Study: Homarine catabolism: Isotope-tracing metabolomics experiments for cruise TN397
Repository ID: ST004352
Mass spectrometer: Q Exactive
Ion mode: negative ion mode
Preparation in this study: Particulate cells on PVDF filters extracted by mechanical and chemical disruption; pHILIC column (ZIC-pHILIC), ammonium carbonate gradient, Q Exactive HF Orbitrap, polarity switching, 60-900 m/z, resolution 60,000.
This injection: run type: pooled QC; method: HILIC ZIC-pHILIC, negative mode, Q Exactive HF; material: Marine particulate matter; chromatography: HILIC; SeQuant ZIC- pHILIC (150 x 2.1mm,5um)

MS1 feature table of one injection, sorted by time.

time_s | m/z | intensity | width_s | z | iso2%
944 | 211.9118 | 5.7e4 | 10 | - | -
945 | 61.0019 | 1.3e5 | 10 | - | -
945 | 212.2354 | 5.2e4 | 15 | - | -
945 | 148.1123 | 4.8e4 | 4 | - | -
946 | 214.0803 | 9.9e4 | 20 | - | -
946 | 337.9064 | 4.3e4 | 39 | - | -
946 | 94.0287 | 4.3e4 | 41 | - | -
946 | 96.0080 | 4.2e4 | 61 | - | -
947 | 176.9319 | 7.6e4 | 28 | - | -
947 | 236.8702 | 4.4e4 | 25 | - | -
948 | 131.0348 | 6.4e4 | 6 | - | -
948 | 118.0400 | 4.9e4 | 10 | - | -
948 | 117.0910 | 4.5e4 | 53 | - | -
948 | 242.8728 | 4.4e4 | 21 | - | -
948 | 90.0086 | 4.2e4 | 16 | - | -
948 | 61.0430 | 4.1e4 | 7 | - | -
949 | 194.9303 | 5.8e4 | 34 | - | -
950 | 107.0352 | 2.0e5 | 10 | - | -
950 | 92.0242 | 1.6e5 | 7 | - | -
950 | 136.0506 | 1.0e5 | 8 | - | -
950 | 97.9720 | 4.6e4 | 22 | - | -
950 | 147.0667 | 4.6e4 | 6 | - | -
951 | 61.0368 | 6.3e4 | 7 | - | -
952 | 61.0270 | 8.1e4 | 23 | - | -
952 | 61.0048 | 4.6e4 | 10 | - | -
953 | 234.8721 | 7.5e4 | 19 | - | -
953 | 237.8710 | 7.3e4 | 18 | - | -
953 | 172.9572 | 5.8e4 | 77 | - | -
954 | 61.0174 | 1.9e5 | 10 | - | -
954 | 238.8699 | 7.4e4 | 15 | - | -
954 | 162.8927 | 4.7e4 | 16 | - | -
954 | 239.8714 | 4.1e4 | 16 | - | -
955 | 116.9274 | 3.2e5 | 13 | - | -
955 | 240.8708 | 1.1e5 | 17 | - | -
956 | 157.0508 | 4.8e4 | 10 | - | -
958 | 121.0509 | 6.0e4 | 8 | - | -
960 | 215.0095 | 4.0e4 | 70 | - | -
962 | 61.0043 | 5.5e4 | 21 | - | -
964 | 99.9246 | 4.1e4 | 14 | - | -
967 | 61.0168 | 2.9e5 | 7 | - | -
968 | 61.0174 | 3.4e5 | 7 | - | -
968 | 214.0807 | 9.9e4 | 27 | - | -
969 | 192.9719 | 3.9e4 | 30 | - | -
971 | 133.0132 | 4.2e4 | 7 | - | -
972 | 61.0016 | 2.4e5 | 6 | - | -
973 | 143.0704 | 4.1e4 | 13 | - | -
975 | 133.0509 | 5.1e4 | 6 | - | -
977 | 61.0270 | 7.3e4 | 20 | - | -
978 | 107.0352 | 2.8e5 | 5 | - | -
978 | 132.0558 | 2.1e5 | 5 | - | -
978 | 105.0447 | 1.1e5 | 8 | - | -
978 | 120.0557 | 1.0e5 | 6 | - | -
978 | 145.0510 | 7.6e4 | 13 | - | -
978 | 136.0507 | 7.3e4 | 8 | - | -
978 | 130.0400 | 7.1e4 | 4 | - | -
978 | 118.0399 | 6.6e4 | 7 | - | -
978 | 163.0617 | 5.6e4 | 12 | - | -
978 | 171.0666 | 4.3e4 | 18 | - | -
978 | 158.0158 | 3.9e4 | 9 | - | -
979 | 112.0142 | 4.3e4 | 18 | - | -
981 | 199.1699 | 4.4e4 | 47 | - | -
983 | 94.9631 | 5.9e4 | 60 | - | -
985 | 214.0802 | 7.8e4 | 16 | - | -
996 | 107.0352 | 2.2e5 | 6 | - | -
999 | 211.9120 | 4.8e4 | 29 | - | -
1001 | 61.0046 | 6.8e4 | 9 | - | -
1002 | 166.0536 | 1.6e5 | 167 | - | -
1002 | 99.0188 | 1.0e5 | 60 | - | -
1002 | 214.0802 | 7.8e4 | 22 | - | -
1002 | 61.0044 | 5.6e4 | 9 | - | -
1002 | 135.0553 | 4.8e4 | 6 | - | -
1002 | 82.9598 | 4.6e4 | 94 | - | -
1002 | 119.0240 | 4.0e4 | 17 | - | -
1004 | 143.1068 | 1.5e5 | 19 | - | -
1005 | 132.0558 | 3.2e5 | 7 | - | -
1005 | 92.0242 | 2.8e5 | 10 | - | -
1005 | 145.0510 | 2.0e5 | 10 | - | -
1005 | 120.0557 | 1.9e5 | 13 | - | -
1005 | 105.0447 | 1.8e5 | 10 | - | -
1005 | 134.0350 | 1.7e5 | 10 | - | -
1005 | 131.0354 | 1.6e5 | 7 | - | -
1005 | 122.0349 | 1.6e5 | 6 | - | -
1005 | 90.0086 | 1.4e5 | 7 | - | -
1005 | 118.0399 | 1.4e5 | 8 | - | -
1005 | 107.0240 | 1.2e5 | 7 | - | -
1005 | 163.0617 | 1.2e5 | 8 | - | -
1005 | 133.0509 | 1.2e5 | 7 | - | -
1005 | 130.0400 | 1.1e5 | 9 | - | -
1005 | 150.0664 | 1.1e5 | 7 | - | -
1005 | 159.0667 | 1.1e5 | 7 | - | -
1005 | 108.0192 | 8.7e4 | 7 | - | -
1005 | 171.0667 | 8.3e4 | 10 | - | -
1005 | 121.0397 | 6.5e4 | 7 | - | -
1005 | 147.0667 | 6.4e4 | 10 | - | -
1005 | 149.0460 | 6.2e4 | 9 | - | -
1005 | 138.0663 | 6.0e4 | 12 | - | -
1005 | 172.0622 | 5.8e4 | 9 | - | -
1005 | 177.0776 | 5.7e4 | 8 | - | -
1005 | 186.0779 | 4.7e4 | 7 | - | -
1005 | 189.0777 | 4.7e4 | 9 | - | -
1005 | 108.0557 | 4.2e4 | 7 | - | -
1005 | 187.0619 | 4.1e4 | 9 | - | -
1007 | 68.0129 | 2.7e5 | 9 | - | -
1007 | 136.0507 | 1.7e5 | 10 | - | -
1007 | 82.0286 | 1.6e5 | 10 | - | -
1007 | 148.0507 | 1.5e5 | 9 | - | -
1007 | 110.0349 | 1.3e5 | 11 | - | -
1007 | 61.9981 | 8.6e4 | 53 | - | -
1007 | 157.0510 | 7.5e4 | 10 | - | -
1007 | 175.0619 | 6.3e4 | 9 | - | -
1007 | 125.0346 | 5.9e4 | 7 | - | -
1007 | 84.0191 | 5.6e4 | 7 | - | -
1007 | 67.0289 | 5.1e4 | 5 | - | -
1007 | 96.0556 | 4.8e4 | 24 | - | -
1007 | 116.0243 | 4.8e4 | 7 | - | -
1007 | 94.0286 | 4.2e4 | 16 | - | -
1008 | 61.0367 | 7.3e4 | 30 | - | -
1009 | 61.0012 | 1.7e5 | 7 | - | -
1009 | 61.0430 | 4.9e4 | 15 | - | -
1011 | 214.0808 | 1.2e5 | 14 | - | -
1013 | 61.0271 | 9.1e4 | 40 | - | -
1013 | 68.0242 | 3.9e4 | 8 | - | -
1015 | 211.9118 | 6.7e4 | 9 | - | -
1015 | 61.9695 | 4.4e4 | 14 | - | -
1015 | 99.9246 | 4.4e4 | 19 | - | -
1018 | 107.0352 | 4.5e5 | 3 | - | -
1018 | 92.0243 | 2.3e5 | 4 | - | -
1018 | 132.0557 | 2.0e5 | 5 | - | -
1018 | 136.0507 | 1.6e5 | 4 | - | -
1018 | 122.0349 | 1.3e5 | 5 | - | -
1020 | 61.0042 | 8.9e4 | 8 | - | -
1022 | 65.0133 | 2.7e5 | 6 | - | -
1022 | 198.9557 | 4.6e4 | 11 | - | -
1023 | 92.0242 | 1.7e5 | 5 | - | -
1024 | 107.0352 | 4.1e5 | 5 | - | -
1024 | 132.0558 | 2.3e5 | 5 | - | -
1024 | 148.0508 | 1.3e5 | 11 | - | -
1024 | 136.0507 | 1.1e5 | 6 | - | -
1024 | 105.0447 | 1.1e5 | 6 | - | -
1024 | 122.0349 | 1.1e5 | 4 | - | -
1024 | 121.0509 | 9.8e4 | 11 | - | -
1024 | 171.0666 | 5.7e4 | 8 | - | -
1024 | 118.9258 | 3.9e4 | 44 | - | -
1025 | 194.9055 | 1.4e5 | 51 | - | -
1025 | 93.0083 | 8.8e4 | 6 | - | -
1025 | 237.1241 | 5.0e4 | 41 | - | -
1026 | 114.9330 | 6.4e4 | 33 | - | -
1027 | 134.8937 | 1.3e5 | 43 | - | -
1027 | 117.9276 | 1.3e5 | 44 | - | -
1028 | 136.8907 | 4.7e4 | 44 | - | -
1029 | 149.9619 | 4.7e4 | 10 | - | -
1031 | 61.1154 | 2.3e5 | 50 | - | -
1031 | 61.0020 | 1.3e5 | 7 | - | -
1031 | 93.0002 | 4.5e4 | 129 | - | -
1032 | 165.0186 | 1.4e5 | 11 | - | -
1032 | 82.9598 | 5.9e4 | 43 | - | -
1032 | 212.0172 | 4.3e4 | 17 | - | -
1032 | 227.0576 | 4.0e4 | 28 | - | -
1033 | 93.0195 | 8.1e4 | 9 | - | -
1034 | 209.0088 | 3.4e5 | 10 | 1 | -
1034 | 91.0290 | 3.3e5 | 6 | - | -
1034 | 210.0592 | 1.5e5 | 21 | - | -
1034 | 122.0347 | 9.6e4 | 6 | - | -
1034 | 164.9387 | 4.4e4 | 75 | - | -
1034 | 199.1700 | 4.3e4 | 22 | - | -
1035 | 112.9982 | 1.6e5 | 33 | - | -
1035 | 141.0006 | 1.2e5 | 28 | - | -
1035 | 61.0271 | 9.0e4 | 20 | - | -
1036 | 283.6373 | 4.7e4 | 73 | - | -
1037 | 68.0242 | 7.5e4 | 25 | - | -
1037 | 283.6300 | 4.2e4 | 22 | - | -
1039 | 192.9720 | 4.5e4 | 42 | - | -
1040 | 120.0193 | 7.7e4 | 12 | - | -
1040 | 128.0091 | 5.8e4 | 18 | - | -
1040 | 162.0777 | 5.2e4 | 16 | - | -
1041 | 92.9588 | 5.8e4 | 17 | - | -
1041 | 115.0502 | 4.2e4 | 24 | - | -
1042 | 134.0350 | 3.9e5 | 18 | - | -
1042 | 122.0349 | 3.8e5 | 16 | - | -
1042 | 148.0508 | 3.8e5 | 11 | - | -
1042 | 81.0446 | 3.6e5 | 21 | - | -
1042 | 76.9868 | 3.4e5 | 4 | - | -
1042 | 163.0617 | 3.4e5 | 11 | - | -
1042 | 110.0349 | 3.4e5 | 13 | - | -
1042 | 121.0509 | 3.4e5 | 19 | - | -
1042 | 95.0240 | 3.1e5 | 13 | - | -
1042 | 111.0553 | 2.8e5 | 18 | - | -
1042 | 107.0240 | 2.7e5 | 11 | - | -
1042 | 90.0086 | 2.7e5 | 19 | - | -
1042 | 150.0665 | 2.6e5 | 11 | - | -
1042 | 159.0668 | 2.6e5 | 10 | - | -
1042 | 93.0083 | 2.6e5 | 18 | - | -
1042 | 65.9974 | 2.6e5 | 11 | - | -
1042 | 98.0236 | 2.4e5 | 27 | - | -
1042 | 108.0192 | 2.3e5 | 12 | - | -
1042 | 97.0396 | 2.3e5 | 15 | - | -
1042 | 171.0669 | 2.2e5 | 19 | - | -
1042 | 99.0189 | 2.1e5 | 31 | - | -
1042 | 125.0346 | 2.0e5 | 11 | - | -
1042 | 147.0667 | 1.9e5 | 8 | - | -
